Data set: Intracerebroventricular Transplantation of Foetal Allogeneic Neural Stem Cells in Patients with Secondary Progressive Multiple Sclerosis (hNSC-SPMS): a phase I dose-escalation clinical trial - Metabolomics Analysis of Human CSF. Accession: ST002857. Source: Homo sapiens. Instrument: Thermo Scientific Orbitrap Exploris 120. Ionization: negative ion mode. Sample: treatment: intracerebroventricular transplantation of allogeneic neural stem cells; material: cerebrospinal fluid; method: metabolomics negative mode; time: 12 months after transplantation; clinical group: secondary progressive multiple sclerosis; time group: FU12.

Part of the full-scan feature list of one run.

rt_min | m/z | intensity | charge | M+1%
1.87 | 377.0761 | 7.0e4 | - | -
1.87 | 149.0096 | 3.5e5 | - | -
1.87 | 201.1496 | 3.0e5 | 1 | 15
1.87 | 302.0733 | 3.0e5 | - | -
1.87 | 87.0088 | 1.5e5 | - | -
1.87 | 291.1449 | 8.1e4 | - | -
1.88 | 313.1340 | 8.1e5 | - | -
1.88 | 117.9287 | 4.8e5 | - | -
1.88 | 286.0826 | 4.5e5 | - | -
1.88 | 349.1106 | 4.3e5 | - | -
1.88 | 321.0808 | 2.5e5 | - | -
1.88 | 351.1076 | 2.0e5 | - | -
1.88 | 482.2611 | 1.8e5 | - | -
1.88 | 376.1297 | 1.5e5 | - | -
1.88 | 109.0408 | 8.3e4 | - | -
1.88 | 259.1551 | 8.2e4 | - | -
1.88 | 222.0703 | 7.7e4 | - | -
1.88 | 228.9906 | 7.3e4 | - | -
1.88 | 264.1581 | 7.1e4 | - | -
1.88 | 300.0983 | 8.0e5 | 1 | 23
1.88 | 121.0295 | 4.2e5 | - | -
1.88 | 283.1551 | 1.7e5 | - | -
1.88 | 310.1636 | 1.7e5 | - | -
1.88 | 324.1792 | 1.4e5 | - | -
1.88 | 281.0882 | 1.4e5 | - | -
1.88 | 327.1635 | 1.2e5 | - | -
1.88 | 339.1635 | 7.9e4 | - | -
1.88 | 367.0317 | 7.2e4 | - | -
1.89 | 129.0921 | 7.9e5 | 1 | 4
1.89 | 89.0244 | 7.8e5 | - | -
1.89 | 225.0076 | 6.7e5 | - | -
1.89 | 276.0538 | 3.9e5 | 1 | 18
1.89 | 123.9021 | 2.7e5 | - | -
1.89 | 507.1215 | 1.7e5 | - | -
1.89 | 237.1167 | 1.3e5 | - | -
1.89 | 223.0202 | 1.1e5 | - | -
1.89 | 141.0921 | 1.1e5 | - | -
1.89 | 222.0666 | 8.8e4 | - | -
1.89 | 99.0452 | 7.4e4 | - | -
1.89 | 307.1039 | 1.3e6 | 1 | 8
1.89 | 297.0751 | 5.6e5 | - | -
1.89 | 443.1415 | 5.2e5 | 1 | 20
1.89 | 262.0979 | 3.7e5 | - | -
1.89 | 253.1445 | 3.3e5 | - | -
1.89 | 267.0725 | 1.6e5 | - | -
1.89 | 263.1288 | 1.6e5 | - | -
1.89 | 587.3074 | 1.5e5 | - | -
1.89 | 338.0603 | 1.1e5 | - | -
1.89 | 209.1548 | 9.3e4 | - | -
1.89 | 223.0640 | 8.5e4 | - | -
1.89 | 91.0302 | 6.9e4 | - | -
1.90 | 146.0248 | 1.1e6 | 1 | 10
1.90 | 339.0028 | 2.6e5 | 1 | 20
1.90 | 233.0462 | 1.3e5 | - | -
1.90 | 93.0206 | 1.3e5 | - | -
1.90 | 194.9058 | 1.8e5 | - | -
1.90 | 223.1252 | 1.4e5 | - | -
1.90 | 104.9539 | 8.3e4 | - | -
1.91 | 127.0013 | 1.5e6 | - | -
1.91 | 199.1340 | 2.7e5 | - | -
1.91 | 136.0166 | 2.5e5 | - | -
1.91 | 209.0044 | 8.4e4 | - | -
1.91 | 423.2386 | 7.0e4 | - | -
1.91 | 207.1058 | 8.4e5 | 1 | 9
1.92 | 135.0450 | 2.7e5 | - | -
1.92 | 127.8973 | 8.2e4 | - | -
1.92 | 352.2065 | 8.1e4 | - | -
1.92 | 341.1794 | 6.8e4 | - | -
1.92 | 264.9917 | 7.6e5 | - | -
1.92 | 301.0057 | 7.2e5 | - | -
1.92 | 250.9760 | 4.4e5 | - | -
1.92 | 288.0437 | 3.5e5 | - | -
1.92 | 166.9937 | 2.5e5 | - | -
1.92 | 249.0226 | 2.1e5 | - | -
1.92 | 317.0371 | 1.1e5 | - | -
1.92 | 194.9886 | 9.0e4 | - | -
1.92 | 263.1322 | 8.0e4 | - | -
1.92 | 215.1654 | 6.9e4 | - | -
1.92 | 89.0244 | 7.5e5 | - | -
1.92 | 305.0316 | 6.2e5 | - | -
1.92 | 301.0601 | 6.2e5 | - | -
1.92 | 278.0151 | 3.7e5 | - | -
1.92 | 315.0578 | 2.2e5 | - | -
1.92 | 375.0243 | 1.7e5 | - | -
1.92 | 116.9725 | 1.6e5 | - | -
1.92 | 298.0467 | 1.1e5 | - | -
1.92 | 641.0903 | 9.1e4 | - | -
1.93 | 171.1391 | 1.3e5 | - | -
1.93 | 138.8601 | 1.1e5 | - | -
1.93 | 357.0137 | 8.0e4 | - | -
1.93 | 150.0092 | 1.4e6 | - | -
1.93 | 212.0459 | 5.3e5 | - | -
1.93 | 359.0655 | 4.8e5 | 1 | 18
1.93 | 91.0221 | 4.8e5 | - | -
1.93 | 353.0136 | 4.7e5 | 1 | 14
1.93 | 309.1381 | 3.8e5 | - | -
1.93 | 235.1191 | 3.0e5 | - | -
1.93 | 74.9908 | 2.0e5 | - | -
1.93 | 313.1145 | 1.9e5 | - | -
1.93 | 463.1126 | 1.6e5 | - | -
